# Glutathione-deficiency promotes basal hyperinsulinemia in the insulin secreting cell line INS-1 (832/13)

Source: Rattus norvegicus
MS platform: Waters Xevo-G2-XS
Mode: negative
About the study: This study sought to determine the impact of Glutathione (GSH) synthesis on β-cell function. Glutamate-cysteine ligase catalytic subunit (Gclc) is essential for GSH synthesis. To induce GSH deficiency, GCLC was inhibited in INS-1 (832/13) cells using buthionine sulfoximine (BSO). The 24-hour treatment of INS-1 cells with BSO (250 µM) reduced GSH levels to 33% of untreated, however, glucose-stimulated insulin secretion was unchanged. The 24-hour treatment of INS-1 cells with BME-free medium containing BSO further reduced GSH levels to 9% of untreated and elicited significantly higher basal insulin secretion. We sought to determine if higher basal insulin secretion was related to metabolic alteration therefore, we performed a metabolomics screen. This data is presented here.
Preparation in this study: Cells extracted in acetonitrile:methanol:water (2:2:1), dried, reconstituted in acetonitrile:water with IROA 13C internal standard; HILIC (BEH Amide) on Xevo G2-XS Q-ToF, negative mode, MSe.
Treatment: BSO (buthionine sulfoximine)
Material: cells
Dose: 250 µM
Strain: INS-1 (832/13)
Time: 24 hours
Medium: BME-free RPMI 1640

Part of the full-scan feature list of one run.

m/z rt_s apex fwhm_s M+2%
190.175 214 4.0e4 13 -
119.035 214 9.5e3 15 -
118.039 214 7.9e3 10 -
278.162 214 5.5e3 3 -
148.014 214 5.3e3 15 -
190.285 214 1.3e4 11 -
248.973 215 1.1e4 3 -
158.007 215 7.2e3 3 -
132.011 216 9.3e3 3 -
134.893 216 8.0e3 17 -
412.307 216 5.4e3 3 -
248.970 216 1.1e4 3 -
189.051 217 1.5e4 3 -
221.013 217 1.1e4 3 -
115.019 217 5.3e3 3 -
270.976 217 1.5e4 3 -
89.023 217 1.3e4 3 -
187.289 217 5.4e3 2 -
568.266 219 8.2e3 3 -
135.047 219 6.1e3 11 -
201.024 220 7.4e3 12 -
267.067 220 4.8e4 4 -
267.063 221 5.6e4 3 -
207.112 221 9.9e3 4 -
180.051 221 1.1e4 3 -
524.298 221 2.1e4 4 -
248.973 222 1.2e4 6 -
568.332 222 5.2e3 2 -
522.284 222 6.1e3 4 -
269.108 222 8.8e3 3 -
321.064 224 1.8e4 5 -
431.227 224 9.3e3 3 -
323.062 224 6.4e3 5 -
263.402 225 4.9e4 2 -
142.049 225 4.2e4 3 -
454.150 225 1.1e4 3 -
348.083 225 7.6e3 3 -
531.155 225 5.2e4 2 10
174.076 225 1.8e4 3 -
189.039 225 1.7e4 3 -
248.973 225 1.2e4 13 -
513.110 226 1.4e4 2 11
568.265 226 5.3e3 3 -
201.069 226 4.4e4 3 -
513.105 226 1.6e4 2 9
436.103 226 1.4e4 3 9
167.082 226 1.4e4 3 -
158.027 226 1.0e4 3 -
214.071 227 2.0e4 43 -
303.019 227 8.3e3 3 39
215.069 227 5.2e3 8 -
130.086 228 2.0e4 7 -
619.288 228 6.5e4 3 13
262.091 228 3.6e4 3 -
235.039 229 2.1e4 3 -
599.320 229 5.2e4 3 6
597.305 230 3.0e4 3 -
237.134 231 6.0e4 2 -
236.133 231 2.8e4 3 -
227.103 231 6.3e3 4 -
215.080 232 1.6e4 4 -
526.286 233 8.4e3 6 -
199.804 233 6.1e3 21 -
197.806 233 1.2e4 20 -
167.012 233 1.1e4 3 -
195.810 233 9.4e3 21 -
571.288 233 2.4e4 3 4
619.288 234 4.3e4 2 -
161.841 234 5.4e3 9 -
219.845 234 5.8e3 6 -
160.840 235 2.3e4 11 -
162.838 235 2.2e4 11 -
201.024 235 1.7e4 8 18
255.821 235 6.4e3 6 105
187.008 235 5.2e3 13 -
599.320 235 3.0e4 2 -
213.077 235 5.0e4 51 -
212.223 235 2.0e4 45 -
597.304 236 2.0e4 3 -
526.395 236 1.7e4 2 -
241.168 236 6.9e3 3 -
263.106 238 1.2e4 3 -
236.079 239 1.6e4 4 -
325.184 239 6.4e3 14 -
164.308 239 7.7e4 3 -
173.101 239 3.5e4 4 -
164.919 239 2.7e4 3 -
103.054 239 2.0e4 4 -
253.048 239 1.2e4 5 -
246.074 239 9.4e3 6 -
352.123 239 8.6e3 4 -
192.050 239 7.7e3 4 -
94.979 239 5.5e3 16 -
571.289 239 4.0e4 2 -
351.129 239 2.3e4 4 -
172.098 239 1.4e4 4 -
260.073 239 6.3e3 9 -
256.060 239 2.4e4 3 -
258.056 239 9.3e3 6 -
373.101 239 7.4e3 11 -
237.087 239 6.9e3 7 -
656.398 240 1.2e4 3 8
390.141 240 1.1e4 4 -
569.272 240 1.0e4 3 -
121.028 240 5.5e3 3 -
464.300 240 7.9e4 3 4
328.212 241 5.2e3 5 -
116.049 241 6.8e4 4 -
203.342 241 3.5e4 3 -
142.065 241 3.1e4 4 -
159.091 241 1.4e4 4 -
261.041 241 1.4e4 7 -
391.133 241 1.0e4 3 -
267.063 241 9.6e3 9 -
380.114 241 5.3e3 3 44
429.153 241 8.5e3 4 -
216.112 241 8.2e3 2 -
342.166 242 2.8e4 5 -
298.140 242 1.1e4 5 -
248.973 242 1.0e4 3 -
366.108 243 3.1e4 8 -
447.178 243 6.4e3 11 -
540.176 243 6.2e3 10 -
465.118 243 5.5e3 6 -
469.140 243 8.4e3 11 -
371.103 244 2.1e4 10 -
317.148 244 1.2e4 5 -
248.970 244 1.0e4 2 -
442.141 244 8.3e3 10 -
356.157 244 5.3e3 4 -
398.107 245 1.4e4 13 -
305.146 245 8.6e3 4 -
283.029 245 2.0e4 11 -
258.922 245 1.2e4 5 -
343.171 245 1.1e4 6 18
305.143 245 9.5e3 4 -
304.142 245 6.9e3 4 -
283.163 245 5.6e4 4 -
130.843 245 3.7e4 4 -
349.127 245 3.4e4 4 -
179.055 245 1.7e4 8 -
414.245 245 1.4e4 3 18
135.103 245 1.3e4 5 -
319.006 245 6.2e3 11 -
132.866 245 6.1e3 13 -
448.192 245 5.4e3 2 -
476.260 245 4.4e4 3 4
136.107 245 4.3e4 5 -
160.840 245 1.4e4 6 -
282.085 245 1.4e4 2 -
272.099 246 7.8e3 7 -
329.155 246 5.2e3 6 -
162.838 246 1.4e4 6 -
195.134 246 5.2e3 6 -
210.154 247 7.6e3 3 -
251.071 247 6.6e4 4 -
328.213 247 8.0e3 2 -
252.072 247 5.4e3 3 -
309.029 247 5.4e3 4 -
311.182 248 1.0e4 5 -
248.973 248 1.0e4 8 -
310.181 248 6.0e3 5 -
357.062 248 5.1e3 3 -
413.204 249 1.5e4 3 -
255.232 250 7.8e3 41 -
295.106 250 9.4e3 13 36
289.131 251 2.5e4 2 -
226.150 251 6.0e3 3 -
153.065 251 1.4e4 2 -
128.034 251 7.2e3 2 -
216.112 251 7.5e3 2 -
281.106 251 5.3e3 4 -
189.066 251 5.2e3 3 -
248.031 252 1.1e4 2 -
333.122 252 7.2e4 2 8
198.074 252 9.6e3 4 8
262.048 252 7.9e3 4 -
283.163 253 4.6e4 5 -
299.454 254 6.9e4 5 -
206.016 254 5.7e3 5 -
204.019 255 1.5e4 5 -
304.155 255 5.8e3 5 -
471.049 255 5.5e3 4 -
467.061 255 1.9e4 4 26
272.099 255 7.3e3 5 -
975.341 255 6.8e3 3 45
130.350 255 5.8e4 5 -
468.189 255 5.6e4 3 13
650.128 255 5.5e4 3 27
721.202 255 3.0e4 3 29
806.293 255 2.8e4 3 34
904.271 255 2.0e4 3 40
565.037 255 1.8e4 4 31
819.180 255 1.8e4 3 39
383.099 255 1.5e4 4 15
636.111 255 1.2e4 3 33
917.160 255 1.1e4 3 56
663.015 255 9.8e3 4 -
890.255 255 8.2e3 3 46
988.232 255 7.7e3 3 42
